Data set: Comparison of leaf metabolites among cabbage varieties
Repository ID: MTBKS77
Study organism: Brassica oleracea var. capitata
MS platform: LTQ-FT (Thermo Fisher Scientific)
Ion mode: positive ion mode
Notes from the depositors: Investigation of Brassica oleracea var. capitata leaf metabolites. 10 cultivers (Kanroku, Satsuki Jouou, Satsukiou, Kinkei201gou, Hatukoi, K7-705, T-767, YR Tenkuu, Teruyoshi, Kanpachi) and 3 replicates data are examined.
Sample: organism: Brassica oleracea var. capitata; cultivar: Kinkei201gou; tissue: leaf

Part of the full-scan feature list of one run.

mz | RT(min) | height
311.001 | 0.21 | 5.6e4
609.269 | 0.21 | 5.3e4
267.951 | 0.21 | 4.6e4
818.397 | 0.21 | 1.0e4
818.369 | 0.21 | 9.2e3
236.184 | 0.31 | 6.1e4
540.612 | 0.31 | 6.0e4
811.375 | 0.31 | 4.6e4
380.032 | 0.31 | 3.4e4
1362.265 | 0.31 | 3.3e4
812.420 | 0.31 | 2.8e4
610.306 | 0.31 | 1.8e4
811.876 | 0.31 | 1.5e4
307.989 | 0.31 | 1.5e4
1101.769 | 0.31 | 1.1e4
658.269 | 0.31 | 7.8e3
306.980 | 0.31 | 7.7e3
609.238 | 0.49 | 5.5e4
1361.767 | 0.49 | 5.1e4
819.418 | 0.49 | 2.6e4
610.273 | 0.49 | 2.3e4
834.912 | 0.49 | 2.0e4
570.326 | 0.49 | 1.7e4
579.271 | 0.49 | 1.5e4
811.902 | 0.49 | 1.4e4
608.275 | 0.49 | 1.4e4
811.942 | 0.49 | 1.2e4
308.977 | 0.49 | 1.1e4
818.398 | 0.49 | 1.0e4
810.980 | 0.49 | 1.0e4
1361.216 | 0.49 | 9.5e3
235.179 | 0.51 | 3.5e4
310.998 | 0.51 | 8.0e3
235.183 | 0.54 | 3.0e4
311.999 | 0.54 | 1.7e4
1217.519 | 0.54 | 9.0e3
812.923 | 0.54 | 7.6e3
829.892 | 0.54 | 7.6e3
309.995 | 0.64 | 6.0e4
235.176 | 0.64 | 2.7e4
312.998 | 0.64 | 1.9e4
818.897 | 0.64 | 1.2e4
269.948 | 0.64 | 1.1e4
1080.555 | 0.64 | 1.0e4
829.391 | 0.64 | 9.1e3
236.182 | 0.64 | 8.0e3
834.409 | 0.79 | 1.7e4
235.179 | 0.82 | 4.3e4
811.402 | 0.82 | 4.2e4
1360.764 | 0.82 | 3.7e4
1114.554 | 0.82 | 2.7e4
1123.720 | 0.82 | 2.1e4
609.230 | 0.82 | 1.7e4
811.902 | 0.82 | 1.5e4
1362.769 | 0.82 | 1.4e4
309.986 | 0.82 | 1.3e4
610.241 | 0.82 | 1.1e4
1080.889 | 0.82 | 9.7e3
308.977 | 0.82 | 9.3e3
1495.771 | 0.82 | 7.9e3
312.998 | 1.00 | 2.0e4
818.898 | 1.00 | 8.7e3
1081.224 | 1.00 | 7.5e3
265.954 | 1.05 | 2.5e4
380.032 | 1.08 | 1.8e4
307.989 | 1.08 | 1.1e4
570.326 | 1.08 | 7.7e3
236.184 | 1.10 | 2.0e4
540.612 | 1.20 | 2.8e4
818.398 | 1.20 | 7.7e3
235.183 | 1.23 | 2.4e4
810.340 | 1.23 | 2.0e4
541.282 | 1.23 | 7.9e3
311.001 | 1.28 | 5.8e4
380.032 | 1.28 | 2.0e4
811.902 | 1.28 | 1.5e4
1101.633 | 1.28 | 1.4e4
269.948 | 1.28 | 8.9e3
609.229 | 1.28 | 7.7e3
235.179 | 1.41 | 3.6e4
311.001 | 1.60 | 4.1e4
265.954 | 1.60 | 2.5e4
235.179 | 1.68 | 2.8e4
235.179 | 1.79 | 2.7e4
818.417 | 1.82 | 5.6e4
540.614 | 1.82 | 5.5e4
265.954 | 1.82 | 5.2e4
609.239 | 1.82 | 4.2e4
834.914 | 1.82 | 1.6e4
313.992 | 1.82 | 1.3e4
309.986 | 1.82 | 1.3e4
236.184 | 1.95 | 3.5e4
380.032 | 1.95 | 1.5e4
1101.618 | 1.95 | 1.1e4
811.901 | 2.00 | 1.1e4
309.004 | 2.03 | 5.5e4
312.998 | 2.03 | 2.0e4
307.989 | 2.03 | 7.6e3
308.004 | 2.16 | 3.0e4
380.034 | 2.16 | 1.4e4
